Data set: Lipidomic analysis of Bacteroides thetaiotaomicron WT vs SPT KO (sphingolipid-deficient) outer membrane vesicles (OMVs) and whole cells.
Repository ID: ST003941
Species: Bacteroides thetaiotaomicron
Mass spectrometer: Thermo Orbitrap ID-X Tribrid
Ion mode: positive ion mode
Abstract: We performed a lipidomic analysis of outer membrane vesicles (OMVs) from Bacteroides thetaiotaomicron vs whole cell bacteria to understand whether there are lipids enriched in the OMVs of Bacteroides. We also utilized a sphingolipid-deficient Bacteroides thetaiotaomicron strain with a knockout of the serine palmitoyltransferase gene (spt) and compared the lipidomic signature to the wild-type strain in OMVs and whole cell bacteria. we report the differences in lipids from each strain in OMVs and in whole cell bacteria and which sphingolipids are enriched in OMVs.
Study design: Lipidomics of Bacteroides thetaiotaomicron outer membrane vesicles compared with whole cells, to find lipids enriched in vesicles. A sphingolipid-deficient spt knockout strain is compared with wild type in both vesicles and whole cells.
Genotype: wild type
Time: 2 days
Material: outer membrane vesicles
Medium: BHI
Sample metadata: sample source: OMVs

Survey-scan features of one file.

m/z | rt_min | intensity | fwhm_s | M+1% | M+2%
522.839 | 6.55 | 6.5e4 | 3 | - | -
417.869 | 6.55 | 6.4e4 | 3 | - | -
485.857 | 6.55 | 6.3e4 | 8 | - | -
254.248 | 6.55 | 3.8e5 | 3 | - | -
296.295 | 6.55 | 3.1e5 | 3 | 26 | -
504.297 | 6.55 | 2.7e5 | 3 | - | -
400.879 | 6.55 | 2.6e5 | 78 | - | -
240.232 | 6.55 | 2.5e5 | 2 | - | -
566.268 | 6.55 | 2.1e5 | 3 | - | -
369.384 | 6.55 | 2.0e5 | 2 | - | -
992.745 | 6.55 | 1.7e5 | 2 | 73 | -
577.949 | 6.55 | 1.6e5 | 8 | - | -
346.908 | 6.55 | 1.5e5 | 15 | - | -
288.922 | 6.55 | 1.5e5 | 63 | - | -
558.269 | 6.55 | 1.5e5 | 2 | - | -
634.255 | 6.55 | 1.4e5 | 2 | - | -
428.852 | 6.55 | 1.2e5 | 3 | - | -
753.065 | 6.55 | 1.2e5 | 6 | - | -
396.395 | 6.55 | 1.2e5 | 2 | - | -
414.322 | 6.55 | 1.1e5 | 3 | - | -
572.285 | 6.55 | 9.9e4 | 3 | - | -
350.902 | 6.55 | 9.3e4 | 3 | - | -
648.271 | 6.55 | 8.7e4 | 2 | - | -
226.180 | 6.55 | 8.6e4 | 3 | - | -
460.868 | 6.55 | 8.5e4 | 4 | - | -
476.865 | 6.55 | 8.1e4 | 3 | - | -
488.900 | 6.55 | 8.1e4 | 49 | - | -
260.222 | 6.55 | 7.4e4 | 4 | - | -
550.870 | 6.55 | 7.3e4 | 5 | - | -
468.390 | 6.55 | 7.1e4 | 5 | - | -
490.282 | 6.56 | 2.3e5 | 3 | 28 | -
226.217 | 6.56 | 1.7e5 | 3 | - | -
324.893 | 6.56 | 1.5e5 | 79 | - | -
474.884 | 6.56 | 1.3e5 | 13 | - | -
442.868 | 6.56 | 1.3e5 | 7 | - | -
282.905 | 6.56 | 1.2e5 | 80 | - | -
594.241 | 6.56 | 1.2e5 | 3 | - | -
358.891 | 6.56 | 1.0e5 | 3 | - | -
392.881 | 6.56 | 8.7e4 | 63 | - | -
949.723 | 6.56 | 8.3e4 | 2 | - | -
378.305 | 6.56 | 7.8e4 | 3 | - | -
482.883 | 6.57 | 1.6e5 | 52 | - | -
701.619 | 6.57 | 1.5e5 | 2 | - | -
505.891 | 6.57 | 1.4e5 | 3 | - | -
454.851 | 6.57 | 1.3e5 | 63 | - | -
552.252 | 6.57 | 1.2e5 | 3 | - | -
484.856 | 6.57 | 7.9e4 | 19 | - | -
509.420 | 6.57 | 6.2e4 | 4 | - | -
507.344 | 6.57 | 3.9e5 | 3 | 33 | -
461.364 | 6.57 | 5.3e4 | 3 | - | -
904.693 | 6.58 | 1.2e5 | 2 | - | -
781.642 | 6.58 | 1.1e5 | 5 | - | -
467.244 | 6.58 | 7.9e4 | 3 | - | -
425.215 | 6.58 | 5.9e4 | 7 | - | -
465.336 | 6.59 | 7.2e4 | 6 | - | -
425.410 | 6.59 | 5.2e4 | 3 | - | -
860.667 | 6.60 | 1.3e5 | 3 | 47 | -
551.429 | 6.60 | 6.0e4 | 3 | - | -
382.679 | 6.60 | 5.7e4 | 3 | - | -
706.397 | 6.61 | 1.5e5 | 3 | 28 | -
712.414 | 6.61 | 1.3e5 | 3 | 51 | -
774.384 | 6.61 | 8.3e4 | 3 | 33 | -
330.699 | 6.61 | 7.8e4 | 2 | - | -
729.404 | 6.61 | 5.9e4 | 2 | - | -
816.641 | 6.61 | 1.4e5 | 3 | 47 | -
431.244 | 6.61 | 1.0e5 | 5 | - | -
441.278 | 6.61 | 5.7e4 | 2 | - | -
441.314 | 6.62 | 5.3e4 | 4 | - | -
772.615 | 6.63 | 1.6e5 | 3 | 36 | -
1026.831 | 6.63 | 7.5e4 | 3 | 76 | 31
271.227 | 6.63 | 6.8e4 | 4 | - | -
530.442 | 6.64 | 1.9e5 | 4 | 41 | -
953.706 | 6.64 | 6.7e4 | 6 | 57 | 32
371.101 | 6.64 | 5.5e4 | 3 | - | -
495.405 | 6.64 | 1.4e5 | 7 | 31 | -
324.952 | 6.64 | 6.0e4 | 52 | - | -
728.589 | 6.65 | 1.1e5 | 4 | 44 | -
483.347 | 6.66 | 1.3e5 | 4 | 33 | -
684.562 | 6.66 | 1.0e5 | 3 | 48 | -
441.316 | 6.66 | 9.3e4 | 4 | - | -
419.332 | 6.66 | 7.7e4 | 6 | - | -
505.329 | 6.66 | 3.2e5 | 4 | 29 | -
923.638 | 6.66 | 1.1e5 | 4 | 61 | 24
477.369 | 6.68 | 3.2e5 | 14 | - | -
628.195 | 6.68 | 1.7e5 | 3 | 56 | 36
782.085 | 6.68 | 6.5e4 | 7 | - | -
640.536 | 6.68 | 1.1e5 | 3 | 32 | -
414.431 | 6.69 | 1.8e5 | 3 | 28 | -
436.413 | 6.69 | 1.5e5 | 3 | 22 | -
441.280 | 6.69 | 1.2e5 | 10 | - | -
419.299 | 6.69 | 8.7e4 | 10 | - | -
596.510 | 6.69 | 7.6e4 | 2 | 43 | -
606.469 | 6.70 | 1.7e5 | 7 | - | -
478.372 | 6.71 | 9.8e4 | 11 | - | -
875.580 | 6.71 | 8.4e4 | 8 | - | -
781.584 | 6.71 | 6.1e4 | 9 | 50 | -
606.507 | 6.72 | 1.4e5 | 3 | 34 | -
275.164 | 6.72 | 3.4e5 | 10 | 19 | -
606.970 | 6.72 | 1.2e5 | 8 | - | -
450.358 | 6.72 | 5.2e4 | 12 | 45 | -
503.268 | 6.74 | 6.5e4 | 10 | 30 | -
1061.601 | 6.74 | 2.4e5 | 3 | 70 | 24
679.364 | 6.74 | 9.6e4 | 2 | 31 | -
467.352 | 6.75 | 5.8e4 | 5 | - | -
925.653 | 6.76 | 8.5e4 | 3 | 68 | 27
558.473 | 6.76 | 2.8e5 | 10 | - | -
507.345 | 6.76 | 1.6e5 | 3 | 39 | -
523.436 | 6.76 | 1.1e5 | 10 | - | -
683.480 | 6.77 | 2.3e5 | 3 | 41 | -
326.342 | 6.78 | 6.7e4 | 3 | - | -
560.504 | 6.78 | 6.5e4 | 3 | - | -
441.282 | 6.79 | 9.2e4 | 13 | - | -
419.300 | 6.79 | 5.4e4 | 9 | - | -
449.342 | 6.81 | 7.3e4 | 8 | 31 | -
892.655 | 6.82 | 6.7e4 | 4 | 74 | -
474.347 | 6.82 | 2.8e5 | 3 | 33 | -
452.365 | 6.82 | 1.1e5 | 4 | 29 | -
473.339 | 6.82 | 8.3e4 | 2 | - | -
451.357 | 6.82 | 6.5e4 | 3 | - | -
491.329 | 6.82 | 6.1e4 | 3 | 38 | -
505.329 | 6.83 | 2.6e5 | 3 | 33 | -
489.313 | 6.83 | 2.3e5 | 3 | 34 | -
483.347 | 6.83 | 9.0e4 | 3 | 52 | -
441.316 | 6.83 | 6.7e4 | 5 | - | -
923.638 | 6.83 | 5.5e4 | 3 | 68 | -
525.452 | 6.83 | 5.3e4 | 3 | 30 | -
523.397 | 6.85 | 9.9e4 | 5 | 36 | -
441.281 | 6.87 | 5.9e4 | 13 | - | -
810.605 | 6.87 | 5.3e4 | 6 | 52 | -
594.413 | 6.88 | 2.8e5 | 4 | 35 | 7
489.334 | 6.88 | 1.2e5 | 8 | - | -
518.854 | 6.88 | 5.4e4 | 35 | - | -
352.358 | 6.89 | 1.8e5 | 3 | 23 | -
374.340 | 6.89 | 7.3e4 | 3 | 27 | -
565.444 | 6.90 | 2.8e5 | 7 | 32 | 8
635.489 | 6.90 | 1.8e5 | 10 | 64 | -
582.453 | 6.90 | 2.3e5 | 3 | 33 | -
471.287 | 6.90 | 1.2e5 | 11 | 30 | -
887.638 | 6.91 | 8.3e4 | 7 | 56 | -
560.471 | 6.91 | 7.2e4 | 3 | 45 | -
576.324 | 6.91 | 5.2e4 | 16 | - | -
457.320 | 6.94 | 1.2e5 | 10 | - | -
622.538 | 6.94 | 5.4e4 | 5 | - | -
481.425 | 6.95 | 1.5e5 | 3 | 29 | -
758.482 | 6.95 | 7.5e4 | 3 | 52 | -
559.476 | 6.96 | 9.5e4 | 7 | - | -
741.455 | 6.96 | 6.5e4 | 4 | 54 | -
606.507 | 6.96 | 9.9e4 | 3 | 34 | -
616.479 | 6.96 | 5.8e4 | 8 | 43 | -
808.465 | 6.98 | 9.6e4 | 3 | 48 | -
792.500 | 6.98 | 9.1e4 | 3 | 52 | -
488.395 | 6.98 | 7.5e4 | 3 | 22 | -
493.350 | 6.99 | 6.0e4 | 3 | - | -
876.453 | 6.99 | 5.0e4 | 3 | 44 | -
544.457 | 7.00 | 1.9e5 | 7 | 41 | -
697.495 | 7.00 | 1.5e5 | 3 | 37 | -
509.420 | 7.00 | 1.9e5 | 7 | 37 | -
527.371 | 7.00 | 5.8e4 | 3 | - | -
666.434 | 7.01 | 9.5e4 | 4 | 35 | -
838.498 | 7.04 | 1.4e5 | 3 | 54 | 20
833.543 | 7.04 | 1.0e5 | 3 | 58 | -
299.258 | 7.04 | 1.0e5 | 3 | 17 | -
555.462 | 7.05 | 1.8e5 | 3 | 30 | -
613.515 | 7.05 | 1.2e5 | 3 | 40 | -
593.418 | 7.05 | 1.1e5 | 4 | 33 | -
652.455 | 7.05 | 1.0e5 | 3 | 39 | -
313.237 | 7.05 | 6.7e4 | 3 | - | -
838.477 | 7.07 | 1.9e5 | 3 | 54 | 14
453.442 | 7.08 | 3.4e5 | 3 | 28 | -
475.423 | 7.08 | 6.4e4 | 3 | - | -
1240.812 | 7.08 | 5.3e4 | 3 | 69 | 38
497.421 | 7.08 | 6.5e4 | 2 | 25 | -
537.413 | 7.09 | 2.9e5 | 3 | 36 | -
664.510 | 7.10 | 1.2e5 | 7 | - | -
780.648 | 7.12 | 1.9e5 | 3 | 63 | 18
701.690 | 7.12 | 9.7e4 | 2 | 47 | -
250.178 | 7.12 | 5.5e4 | 23 | - | -
665.012 | 7.13 | 9.0e4 | 7 | 54 | -
574.486 | 7.14 | 5.2e4 | 3 | - | -
596.468 | 7.14 | 1.9e5 | 3 | 35 | -
921.610 | 7.14 | 1.0e5 | 16 | - | -
630.411 | 7.15 | 8.5e4 | 6 | 38 | -
521.258 | 7.15 | 7.6e4 | 15 | - | -
637.492 | 7.16 | 3.9e5 | 3 | 40 | 8
479.371 | 7.16 | 1.9e5 | 7 | 28 | -
505.299 | 7.16 | 7.5e4 | 14 | - | -
530.837 | 7.16 | 5.1e4 | 47 | - | -
453.442 | 7.16 | 1.7e5 | 4 | 33 | -
922.613 | 7.16 | 6.5e4 | 16 | - | -
383.331 | 7.17 | 5.7e4 | 3 | - | -
504.304 | 7.18 | 2.4e5 | 15 | - | -
539.467 | 7.18 | 5.3e4 | 4 | - | -
699.507 | 7.19 | 1.4e5 | 3 | 48 | -
487.319 | 7.19 | 1.1e5 | 4 | 42 | -
923.638 | 7.19 | 7.9e4 | 3 | 62 | -
499.349 | 7.19 | 6.8e4 | 14 | - | -
509.351 | 7.20 | 6.2e4 | 13 | - | -
470.332 | 7.20 | 1.6e5 | 16 | 15 | -
465.336 | 7.20 | 1.3e5 | 3 | 29 | -
495.335 | 7.20 | 5.9e4 | 16 | - | -
